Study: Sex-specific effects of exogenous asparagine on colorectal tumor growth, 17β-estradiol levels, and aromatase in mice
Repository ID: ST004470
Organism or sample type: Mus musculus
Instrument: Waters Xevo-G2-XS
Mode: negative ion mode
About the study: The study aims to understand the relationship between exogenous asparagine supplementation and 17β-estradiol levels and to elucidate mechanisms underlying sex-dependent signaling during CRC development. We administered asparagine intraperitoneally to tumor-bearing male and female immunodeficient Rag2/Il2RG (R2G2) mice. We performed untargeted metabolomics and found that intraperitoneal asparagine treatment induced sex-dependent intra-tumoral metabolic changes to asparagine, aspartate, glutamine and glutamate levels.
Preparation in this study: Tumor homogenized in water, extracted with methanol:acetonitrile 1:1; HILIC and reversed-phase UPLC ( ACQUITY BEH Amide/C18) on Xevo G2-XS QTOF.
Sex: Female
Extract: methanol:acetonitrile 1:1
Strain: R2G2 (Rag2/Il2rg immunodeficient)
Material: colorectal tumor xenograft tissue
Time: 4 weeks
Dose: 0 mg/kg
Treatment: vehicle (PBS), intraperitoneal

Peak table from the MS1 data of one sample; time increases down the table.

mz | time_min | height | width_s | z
418.244 | 1.13 | 1.0e3 | 10 | -
763.537 | 1.13 | 1.0e3 | 4 | -
684.600 | 1.13 | 9.7e2 | 26 | -
125.033 | 1.14 | 7.9e3 | 16 | -
420.258 | 1.14 | 2.2e3 | 14 | 1
367.355 | 1.14 | 1.5e3 | 8 | -
966.777 | 1.14 | 1.4e3 | 5 | -
902.600 | 1.14 | 1.1e3 | 11 | -
282.251 | 1.14 | 4.3e3 | 11 | -
185.117 | 1.14 | 2.7e3 | 20 | -
627.503 | 1.14 | 1.4e3 | 3 | 1
675.510 | 1.15 | 1.1e3 | 6 | -
419.254 | 1.15 | 9.5e3 | 13 | -
417.239 | 1.15 | 3.6e3 | 15 | -
750.509 | 1.15 | 2.9e3 | 16 | -
906.626 | 1.15 | 2.8e3 | 21 | -
798.528 | 1.15 | 2.3e3 | 4 | -
1012.768 | 1.15 | 2.0e3 | 24 | 1
1014.784 | 1.15 | 1.8e3 | 32 | 1
241.068 | 1.15 | 1.6e3 | 2 | -
285.203 | 1.15 | 1.6e3 | 14 | -
752.519 | 1.15 | 1.5e3 | 21 | 1
790.510 | 1.15 | 1.2e3 | 2 | -
955.754 | 1.15 | 1.2e3 | 10 | -
953.744 | 1.15 | 1.0e3 | 4 | -
257.100 | 1.15 | 9.5e2 | 7 | -
960.737 | 1.16 | 2.7e3 | 20 | -
964.770 | 1.16 | 2.2e3 | 16 | -
962.752 | 1.16 | 1.9e3 | 8 | -
727.506 | 1.16 | 1.5e3 | 15 | -
178.052 | 1.16 | 1.3e3 | 26 | -
765.509 | 1.16 | 1.3e3 | 19 | -
243.193 | 1.16 | 2.5e3 | 16 | -
962.748 | 1.16 | 1.9e3 | 16 | -
862.595 | 1.16 | 1.8e3 | 8 | 1
716.514 | 1.16 | 1.5e3 | 14 | -
1016.800 | 1.16 | 1.4e3 | 3 | -
1030.774 | 1.16 | 1.1e3 | 18 | -
991.779 | 1.16 | 9.7e2 | 7 | -
127.038 | 1.17 | 4.7e3 | 23 | -
